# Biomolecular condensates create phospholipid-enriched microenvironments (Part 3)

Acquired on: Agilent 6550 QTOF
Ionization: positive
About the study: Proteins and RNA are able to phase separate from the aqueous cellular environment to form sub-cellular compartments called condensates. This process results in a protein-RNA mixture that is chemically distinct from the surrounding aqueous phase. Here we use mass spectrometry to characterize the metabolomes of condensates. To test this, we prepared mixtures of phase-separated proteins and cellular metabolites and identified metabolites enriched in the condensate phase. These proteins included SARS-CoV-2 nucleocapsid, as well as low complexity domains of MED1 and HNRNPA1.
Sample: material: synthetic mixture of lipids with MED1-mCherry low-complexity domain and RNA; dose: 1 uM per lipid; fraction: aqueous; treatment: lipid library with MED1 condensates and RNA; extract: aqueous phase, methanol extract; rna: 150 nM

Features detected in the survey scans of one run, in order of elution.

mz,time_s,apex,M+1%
197.082,1592,2.2e4,-
269.248,1592,1.9e4,-
193.123,1592,1.5e4,-
109.102,1592,1.5e4,-
155.107,1592,1.5e4,-
195.175,1592,1.3e4,-
229.089,1592,1.3e4,-
181.160,1592,1.2e4,-
254.148,1592,1.2e4,-
249.146,1592,1.2e4,-
163.112,1592,1.1e4,-
228.233,1592,1.1e4,-
281.249,1592,1.0e4,-
215.164,1592,9.1e3,-
344.211,1592,8.8e3,-
167.072,1592,8.6e3,-
316.078,1593,3.5e4,-
306.125,1593,2.0e4,-
349.137,1593,1.5e4,-
358.219,1593,1.4e4,-
247.200,1593,1.4e4,-
331.121,1593,1.4e4,-
363.153,1593,1.3e4,-
227.123,1593,1.3e4,-
270.170,1593,1.2e4,-
217.115,1593,1.1e4,-
327.073,1593,9.2e3,-
249.179,1594,3.8e4,-
141.086,1594,3.7e4,-
299.157,1594,3.0e4,-
347.177,1594,2.9e4,-
247.125,1594,2.6e4,-
323.180,1594,2.5e4,-
138.086,1594,2.5e4,-
189.082,1594,2.3e4,-
255.153,1594,2.1e4,-
241.211,1594,2.1e4,-
365.161,1594,1.9e4,-
310.120,1594,1.6e4,-
201.107,1594,1.3e4,-
340.209,1594,1.3e4,-
245.184,1594,1.2e4,-
232.149,1594,1.2e4,-
242.170,1594,1.2e4,-
167.101,1594,1.2e4,-
264.237,1594,1.0e4,-
281.204,1594,1.0e4,-
121.045,1594,9.7e3,-
177.052,1594,9.2e3,-
233.110,1594,9.0e3,-
143.075,1594,8.6e3,-
303.263,1594,8.6e3,-
342.193,1594,8.5e3,-
191.137,1594,7.5e3,-
115.040,1594,4.8e4,-
263.237,1594,4.6e4,-
279.193,1594,4.4e4,-
177.089,1594,4.0e4,-
163.040,1594,3.5e4,-
291.267,1594,2.3e4,-
187.097,1594,2.2e4,-
306.131,1594,2.2e4,-
183.102,1594,2.1e4,-
95.086,1594,2.0e4,-
303.201,1594,1.9e4,-
211.099,1594,1.7e4,-
239.199,1594,1.5e4,-
173.089,1594,1.3e4,-
217.122,1594,1.2e4,-
268.229,1594,1.2e4,-
275.257,1594,1.2e4,-
303.270,1594,1.0e4,-
170.090,1594,1.0e4,-
261.185,1594,1.0e4,-
159.103,1594,8.7e3,-
105.034,1594,8.7e3,-
241.179,1594,8.3e3,-
115.034,1596,4.9e4,-
267.118,1596,4.0e4,-
295.098,1596,3.9e4,-
269.169,1596,3.8e4,-
346.005,1596,3.8e4,-
249.216,1596,3.6e4,-
322.232,1596,3.2e4,-
356.238,1596,3.2e4,-
333.162,1596,2.9e4,-
344.109,1596,2.8e4,-
342.222,1596,2.4e4,-
270.201,1596,2.0e4,-
199.163,1596,1.9e4,-
269.242,1596,1.8e4,-
175.106,1596,1.8e4,-
127.070,1596,1.8e4,-
214.085,1596,1.7e4,-
261.236,1596,1.6e4,-
171.096,1596,1.6e4,-
132.060,1596,1.5e4,-
289.243,1596,1.5e4,-
287.231,1596,1.5e4,-
239.193,1596,1.4e4,-
195.169,1596,1.2e4,-
211.126,1596,1.2e4,-
275.250,1596,1.1e4,-
268.222,1596,1.1e4,-
261.179,1596,1.1e4,-
279.224,1596,1.0e4,-
228.227,1596,1.0e4,-
143.101,1596,1.0e4,-
247.163,1596,9.9e3,-
215.157,1596,9.8e3,-
137.090,1596,9.3e3,-
243.167,1596,9.3e3,-
121.058,1596,8.1e3,-
420.331,1597,2.3e4,-
267.160,1598,4.2e4,-
141.092,1598,3.5e4,-
327.208,1598,3.4e4,-
224.129,1598,3.4e4,-
315.153,1598,2.4e4,-
203.141,1598,2.4e4,-
189.089,1598,2.3e4,-
341.198,1598,2.3e4,-
261.243,1598,1.6e4,-
201.088,1598,1.6e4,-
177.128,1598,1.2e4,-
167.107,1598,1.2e4,-
198.158,1598,1.2e4,-
179.144,1598,1.1e4,-
223.099,1598,1.0e4,-
247.170,1598,1.0e4,-
137.097,1598,9.6e3,-
177.057,1598,9.3e3,-
255.124,1599,5.0e4,-
261.109,1599,3.3e4,-
219.174,1599,3.3e4,-
227.160,1599,2.7e4,-
187.073,1599,1.9e4,-
195.139,1599,1.9e4,-
171.139,1599,1.8e4,-
253.216,1599,1.5e4,-
247.227,1599,1.4e4,-
233.191,1599,1.4e4,-
111.081,1599,1.1e4,-
107.050,1599,3.4e4,-
241.217,1599,2.3e4,-
181.051,1599,2.3e4,-
253.178,1599,1.4e4,-
265.215,1599,1.2e4,-
99.045,1599,1.1e4,-
143.081,1599,1.0e4,-
269.175,1605,3.8e4,-
299.163,1605,2.8e4,-
239.128,1605,2.5e4,-
370.258,1606,4.2e4,-
346.011,1606,3.7e4,-
141.092,1606,3.6e4,-
347.184,1606,3.0e4,-
322.239,1606,3.0e4,-
338.234,1606,2.9e4,-
333.168,1606,2.7e4,-
269.248,1606,1.9e4,-
384.260,1606,1.8e4,-
365.168,1606,1.6e4,-
179.107,1606,1.3e4,-
363.159,1606,1.2e4,-
267.232,1606,1.2e4,-
324.216,1606,9.0e3,-
303.270,1606,8.3e3,-
115.040,1607,5.0e4,-
283.203,1607,4.9e4,-
335.234,1607,4.7e4,-
137.061,1607,2.8e4,-
356.244,1607,2.7e4,-
46.065,1607,2.4e4,-
213.150,1607,2.4e4,-
270.207,1607,1.9e4,-
289.249,1607,1.6e4,-
210.122,1607,1.6e4,-
201.089,1607,1.5e4,-
181.123,1607,1.5e4,-
273.221,1607,1.5e4,-
245.190,1607,1.4e4,-
268.229,1607,1.3e4,-
217.122,1607,1.2e4,-
232.156,1607,1.2e4,-
198.158,1607,1.2e4,-
349.143,1607,1.1e4,-
281.250,1607,1.0e4,-
191.144,1607,9.3e3,-
313.194,1609,2.9e4,-
282.280,1609,2.4e4,-
213.186,1609,2.0e4,-
253.216,1609,1.3e4,-
250.114,1609,1.2e4,-
264.244,1609,1.1e4,-
207.139,1609,9.1e3,-
205.087,1611,2.2e4,-
211.099,1611,1.8e4,-
247.206,1611,1.4e4,-
281.176,1611,1.4e4,-
253.247,1611,9.8e3,-
167.072,1611,9.8e3,-
190.107,1611,8.8e3,-
267.125,1612,4.2e4,-
213.113,1612,1.8e4,-
123.045,1612,1.7e4,-
340.215,1612,1.5e4,-
201.113,1612,1.4e4,-
283.267,1612,1.4e4,-
261.186,1612,1.0e4,-
217.159,1612,8.6e3,-
316.084,1613,3.8e4,-
204.115,1613,3.4e4,-
323.186,1613,2.5e4,-
223.126,1613,1.6e4,-
143.107,1613,9.7e3,-
181.086,1613,8.9e3,-
268.163,1613,8.7e3,-
327.079,1613,8.5e3,-
229.088,1614,1.3e4,-
211.170,1614,1.1e4,-
386.255,1614,1.1e4,-
250.189,1614,8.3e3,-
163.112,1616,1.2e4,-
279.231,1616,1.1e4,-
215.164,1616,9.8e3,-
199.170,1619,2.0e4,-
223.126,1619,1.4e4,-
137.097,1619,1.0e4,-
133.051,1619,1.0e4,-
102.092,1620,1.2e4,-
211.206,1620,9.7e3,-
215.129,1621,4.1e4,-
261.109,1621,3.4e4,-
107.050,1621,3.3e4,-
241.217,1621,2.4e4,-
95.086,1621,2.2e4,-
420.333,1621,2.0e4,-
193.123,1621,1.7e4,-
292.199,1621,1.4e4,-
353.236,1621,1.0e4,-
238.226,1622,4.4e4,-
279.193,1622,4.3e4,-
195.103,1622,3.4e4,-
187.097,1622,2.3e4,-
341.198,1622,2.3e4,-
210.194,1622,2.3e4,-
267.195,1622,2.0e4,-
283.267,1622,1.4e4,-
227.129,1622,1.4e4,-
265.215,1622,1.3e4,-
281.211,1622,1.1e4,-
121.064,1622,1.1e4,-
339.227,1622,1.0e4,-
313.147,1622,9.9e3,-
233.117,1622,9.8e3,-
278.265,1622,8.6e3,-
263.237,1623,4.5e4,-
249.186,1623,4.1e4,-
224.130,1623,3.3e4,-
155.071,1623,3.3e4,-
328.213,1623,3.2e4,-
191.107,1623,2.3e4,-
153.092,1623,1.9e4,-
310.126,1623,1.7e4,-
127.076,1623,1.7e4,-
111.081,1623,1.1e4,-
303.270,1623,1.1e4,-
177.057,1623,1.1e4,-
233.155,1623,1.1e4,-
171.139,1625,1.8e4,-
99.045,1625,1.3e4,-
291.267,1627,2.5e4,-
261.222,1627,1.3e4,-
195.175,1627,1.3e4,-
177.089,1628,3.9e4,-
227.161,1628,2.9e4,-
189.089,1628,2.5e4,-
171.103,1628,1.8e4,-
179.072,1628,1.7e4,-
109.065,1628,1.3e4,-
211.133,1628,1.3e4,-
275.166,1628,1.2e4,-
174.077,1629,3.6e4,-
163.076,1629,2.4e4,-
195.139,1629,1.8e4,-
132.067,1629,1.8e4,-
233.191,1629,1.5e4,-
173.090,1629,1.4e4,-
270.176,1629,1.3e4,-
223.097,1629,1.1e4,-
241.146,1629,8.9e3,-
323.136,1630,3.1e4,-
303.201,1630,2.0e4,-
256.192,1630,1.4e4,-
123.081,1630,1.3e4,-
275.237,1630,1.3e4,-
266.184,1630,1.2e4,-
181.160,1630,1.2e4,-
179.144,1630,1.2e4,-
143.081,1630,1.1e4,-
228.233,1630,1.1e4,-
253.247,1630,9.0e3,-
344.208,1630,8.9e3,-
217.159,1630,8.7e3,-
149.060,1631,4.4e4,-
267.160,1631,4.1e4,-
160.061,1631,4.1e4,-
265.254,1631,3.4e4,-
181.051,1631,2.4e4,-
306.131,1631,2.3e4,-
187.073,1631,2.0e4,-
214.091,1631,1.9e4,-
239.199,1631,1.4e4,-
280.164,1631,1.4e4,-
283.197,1634,3.4e4,-
265.247,1634,3.1e4,-
299.157,1634,2.7e4,-
338.228,1634,2.6e4,-
342.221,1634,2.3e4,-
181.044,1634,2.3e4,-
187.067,1634,2.0e4,-
195.132,1634,1.8e4,-
253.210,1634,1.3e4,-
185.148,1634,1.2e4,-
167.101,1634,1.2e4,-
102.086,1634,1.1e4,-
449.288,1634,1.1e4,-
275.159,1634,1.1e4,-
383.249,1635,5.1e4,26
165.050,1635,4.9e4,-
267.118,1635,4.3e4,-
263.231,1635,4.2e4,-
279.187,1635,4.2e4,-
215.123,1635,4.1e4,-
345.065,1635,3.6e4,-
335.228,1635,3.4e4,-
204.109,1635,3.3e4,-
224.123,1635,3.2e4,-
137.054,1635,2.6e4,-
347.178,1635,2.6e4,-
333.162,1635,2.6e4,-
282.274,1635,2.4e4,-
356.238,1635,2.4e4,-
331.050,1635,2.3e4,-
291.261,1635,2.3e4,-
344.110,1635,2.3e4,-
323.180,1635,2.3e4,-
247.125,1635,2.2e4,-
341.192,1635,2.2e4,-
132.061,1635,1.7e4,-
193.117,1635,1.6e4,-
289.243,1635,1.6e4,-
109.096,1635,1.5e4,-
258.171,1635,1.4e4,-
201.082,1635,1.4e4,-
201.107,1635,1.4e4,-
233.185,1635,1.3e4,-
340.209,1635,1.3e4,-
179.137,1635,1.3e4,-
229.082,1635,1.2e4,-
228.227,1635,1.2e4,-
275.251,1635,1.1e4,-
266.178,1635,1.1e4,-
211.126,1635,1.1e4,-
279.224,1635,1.1e4,-
111.075,1635,1.0e4,-
215.157,1635,9.8e3,-
369.234,1636,4.5e4,-
295.098,1636,4.2e4,-
249.179,1636,3.9e4,-
249.216,1636,3.9e4,-
296.212,1636,3.4e4,-
155.065,1636,3.1e4,-
195.097,1636,2.9e4,-
227.195,1636,2.3e4,-
205.081,1636,2.3e4,-
241.211,1636,2.2e4,-
197.076,1636,2.0e4,-
213.179,1636,2.0e4,-
199.164,1636,1.8e4,-
211.093,1636,1.7e4,-
270.201,1636,1.7e4,-
259.192,1636,1.6e4,-
287.231,1636,1.4e4,-
247.221,1636,1.4e4,-
123.075,1636,1.3e4,-
173.084,1636,1.3e4,-
365.162,1636,1.2e4,-
177.122,1636,1.1e4,-
232.149,1636,1.0e4,-
233.109,1636,1.0e4,-
313.141,1636,1.0e4,-
207.133,1636,8.6e3,-
267.160,1638,4.3e4,-
215.129,1638,4.0e4,-
249.222,1638,3.7e4,-
342.228,1638,2.5e4,-
213.150,1638,2.2e4,-
341.198,1638,2.1e4,-
